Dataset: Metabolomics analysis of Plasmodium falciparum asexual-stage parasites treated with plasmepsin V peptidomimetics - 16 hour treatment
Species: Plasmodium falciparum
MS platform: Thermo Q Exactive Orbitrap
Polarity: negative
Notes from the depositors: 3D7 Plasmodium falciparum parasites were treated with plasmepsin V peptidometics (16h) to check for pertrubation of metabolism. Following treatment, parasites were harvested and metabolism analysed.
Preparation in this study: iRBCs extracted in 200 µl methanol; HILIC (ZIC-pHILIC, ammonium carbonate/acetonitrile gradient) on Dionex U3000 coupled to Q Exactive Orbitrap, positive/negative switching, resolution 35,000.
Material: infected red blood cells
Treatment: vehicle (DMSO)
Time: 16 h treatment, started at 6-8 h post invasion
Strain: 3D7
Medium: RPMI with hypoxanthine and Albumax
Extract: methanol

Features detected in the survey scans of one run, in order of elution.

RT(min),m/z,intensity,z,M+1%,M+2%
17.96,176.936,6.1e4,-,-,-
17.96,88.988,4.8e4,-,-,-
17.97,272.864,1.0e5,-,-,-
17.97,310.843,5.2e4,-,-,-
17.99,238.889,2.0e5,-,-,-
17.99,194.947,1.5e5,-,-,-
17.99,204.914,1.1e5,-,-,-
17.99,216.929,8.8e4,-,-,-
17.99,174.947,8.2e4,-,-,-
18.04,258.892,5.3e4,-,-,-
18.04,292.868,5.0e4,-,-,-
18.07,192.920,1.8e5,-,-,-
18.07,88.988,6.4e4,-,-,-
18.07,118.952,5.4e4,-,-,-
18.09,172.958,5.4e4,-,-,-
18.09,136.962,5.2e4,-,-,-
18.11,256.891,9.1e4,-,-,-
18.13,226.895,8.2e4,-,-,-
18.13,158.944,5.1e4,-,-,-
18.14,222.915,8.6e4,-,-,-
18.14,88.988,7.3e4,-,-,-
18.21,166.975,2.6e5,-,-,-
18.24,94.981,2.6e5,-,-,-
18.26,254.875,6.0e4,-,-,-
18.31,270.839,4.7e4,-,-,-
18.39,208.884,9.8e4,-,-,-
18.43,541.324,1.6e5,1,33,8
18.43,116.929,1.2e5,-,-,-
18.43,174.909,9.5e4,-,-,-
18.44,98.956,6.1e4,-,-,-
18.44,275.018,5.9e4,-,-,-
18.49,312.950,4.8e4,-,-,-
18.53,388.935,1.1e5,-,-,-
18.56,392.011,1.8e5,1,16,12
18.56,511.963,8.1e4,-,-,-
18.56,527.931,5.7e4,-,-,-
18.56,330.853,5.3e4,-,-,-
18.58,775.468,2.7e5,1,44,16
18.58,176.527,2.2e5,-,-,-
18.58,376.044,1.9e5,-,-,-
18.58,413.993,5.9e4,-,-,-
18.58,604.071,5.6e4,-,-,-
18.58,625.904,4.8e4,-,-,-
18.59,452.029,2.7e5,1,14,12
18.59,489.981,2.3e5,-,-,-
18.59,587.951,1.1e5,1,19,18
18.59,404.044,6.0e4,-,-,-
18.59,152.986,5.7e4,-,-,-
18.59,264.942,4.9e4,-,-,-
18.61,474.011,1.7e5,1,16,-
18.61,282.953,8.4e4,-,-,-
18.61,609.934,7.6e4,-,-,-
18.61,218.905,5.1e4,-,-,-
18.63,571.980,6.8e4,-,-,-
18.64,173.009,2.5e5,1,7,-
18.64,129.019,7.6e4,-,-,-
18.64,254.856,7.6e4,-,-,-
18.64,186.965,7.4e4,-,-,-
18.66,551.298,1.6e5,1,22,-
18.68,134.916,2.2e5,-,-,-
18.68,98.956,1.3e5,-,-,-
18.68,330.843,1.2e5,-,-,-
18.68,196.932,8.4e4,-,-,-
18.68,314.877,7.0e4,-,-,-
18.68,195.927,6.8e4,-,-,-
18.68,450.798,6.2e4,-,-,-
18.69,232.874,2.0e5,-,-,-
18.69,174.938,1.9e5,-,-,-
18.69,323.128,1.5e5,-,-,-
18.71,308.047,6.7e4,-,-,-
18.71,352.832,6.5e4,-,-,-
18.71,246.977,6.4e4,-,-,-
18.73,192.910,1.6e5,-,-,-
18.73,216.919,1.4e5,-,-,-
18.73,200.987,9.7e4,-,-,-
18.73,270.926,5.7e4,-,-,-
18.74,158.935,6.8e4,-,-,-
18.76,138.971,2.3e5,1,3,-
18.76,556.908,6.7e4,-,-,-
18.78,572.879,1.1e5,1,14,-
18.78,594.863,8.0e4,-,-,-
18.79,458.941,1.6e5,1,11,-
18.79,168.991,1.4e5,-,-,-
18.81,474.910,1.9e5,1,11,-
18.86,512.861,6.4e4,-,-,-
18.88,678.987,1.0e5,-,-,-
18.93,700.969,5.4e4,-,-,-
18.96,716.937,5.7e4,1,10,-
18.98,376.936,2.9e5,1,9,8
18.98,541.324,1.9e5,1,31,8
18.98,496.892,1.0e5,-,-,-
18.98,398.918,1.0e5,-,-,-
18.99,414.885,5.6e4,-,-,-
19.05,422.088,1.6e5,1,18,8
19.09,304.079,1.0e5,1,13,-
19.50,172.958,5.8e4,-,-,-
19.58,94.981,2.4e5,-,-,-
19.67,122.968,4.8e4,-,-,-
19.68,258.893,6.4e4,-,-,-
19.70,515.331,9.5e4,-,-,-
19.78,158.944,5.2e4,-,-,-
19.80,204.914,5.0e4,-,-,-
19.85,579.028,7.2e4,1,24,-
19.88,100.986,1.6e5,-,-,-
19.92,192.920,2.0e5,-,-,-
19.98,487.306,1.8e5,-,-,-
19.98,184.968,4.8e4,-,-,-
20.07,488.309,5.7e4,-,-,-
20.15,489.273,5.1e4,-,-,-
20.25,88.988,6.7e4,-,-,-
20.52,489.307,6.3e4,-,-,-
20.62,417.236,8.1e4,1,23,-
20.71,320.063,6.3e4,-,-,-
20.86,246.942,5.8e4,-,-,-
20.89,222.915,1.9e5,-,-,-
21.20,226.886,9.7e4,-,-,-
21.28,278.864,4.8e4,-,-,-
21.39,296.883,5.8e4,-,-,-
21.56,290.868,9.4e4,-,-,-
21.56,306.167,6.4e4,1,8,-
21.59,338.837,5.2e4,-,-,-
21.59,221.898,4.7e4,2,21,-
21.64,249.884,1.6e5,-,-,-
21.66,208.916,5.6e4,-,-,-
21.68,322.862,7.0e4,-,-,-
21.68,199.910,5.4e4,-,-,-
21.71,299.858,9.5e4,-,-,-
21.71,267.871,5.7e4,-,-,-
21.73,232.896,1.4e5,-,-,-
21.73,148.962,1.4e5,-,-,-
21.73,282.870,8.9e4,-,-,-
21.73,222.930,8.7e4,1,18,-
21.74,238.908,2.2e5,-,-,-
21.74,332.843,5.2e4,1,20,-
21.76,292.868,7.8e4,-,-,-
21.78,229.888,1.9e5,-,-,-
21.78,272.865,1.0e5,-,-,-
21.78,266.873,6.8e4,-,-,-
21.78,382.818,5.8e4,-,-,-
21.78,241.895,5.3e4,-,-,-
21.80,188.955,4.9e4,1,11,21
21.81,252.893,5.2e4,-,-,-
21.93,318.858,2.9e5,-,-,-
21.99,370.970,1.1e5,1,10,-
22.02,487.306,1.2e5,-,-,-
22.02,319.130,8.5e4,-,-,-
22.02,398.825,7.2e4,-,-,-
22.02,189.073,6.1e4,1,19,17
22.02,485.049,5.5e4,-,-,-
22.02,515.330,5.1e4,1,21,-
22.04,271.023,1.6e5,1,7,-
22.04,279.019,1.5e5,-,-,-
22.04,304.998,1.1e5,1,5,31
22.04,393.098,5.5e4,-,-,-
22.05,267.008,8.8e4,-,-,-
22.05,317.874,5.3e4,-,-,-
22.09,408.929,1.3e5,1,11,-
22.09,260.873,1.2e5,-,-,-
22.09,294.849,9.1e4,-,-,-
22.09,158.925,8.9e4,-,-,-
22.09,146.921,7.6e4,-,-,-
22.09,430.914,4.7e4,-,-,-
22.11,276.837,8.2e4,-,-,-
22.12,196.895,5.0e4,1,11,-
22.36,322.862,5.1e4,-,-,-
22.41,272.864,7.6e4,-,-,-
22.62,281.024,6.4e4,-,-,-
22.64,145.098,2.2e5,1,8,-
22.67,219.067,2.3e5,1,9,-
22.67,293.035,6.8e4,-,-,-
22.67,319.014,6.4e4,-,-,-
22.67,384.986,5.9e4,-,-,-
22.69,285.038,7.2e4,-,-,-
22.71,96.960,6.6e4,-,-,-
22.74,94.993,5.7e4,-,-,-
22.83,264.952,8.8e4,-,-,-
22.91,94.993,7.4e4,-,-,-
22.93,226.896,1.7e5,-,-,-
23.07,292.869,8.4e4,-,-,-
23.07,172.970,5.0e4,-,-,-
23.14,282.870,6.3e4,-,-,-
23.39,168.961,1.2e5,-,-,-
23.41,94.993,8.1e4,-,-,-
23.45,267.872,5.9e4,-,-,-
23.51,96.960,5.8e4,-,-,-
23.79,94.993,8.0e4,-,-,-
24.06,131.083,2.2e5,1,4,-
24.06,303.030,1.5e5,-,-,-
24.06,195.086,1.3e5,1,8,-
24.06,295.034,1.1e5,1,9,-
24.06,385.163,8.3e4,1,17,-
24.06,309.030,6.2e4,-,-,-
24.06,441.121,5.7e4,-,-,-
24.06,514.327,5.6e4,-,-,-
24.06,271.082,5.4e4,-,-,-
24.06,287.053,4.9e4,-,-,-
24.06,364.987,4.7e4,-,-,-
24.08,347.216,6.5e4,1,9,-
24.43,96.970,1.3e5,-,-,-
24.56,267.872,5.1e4,-,-,-
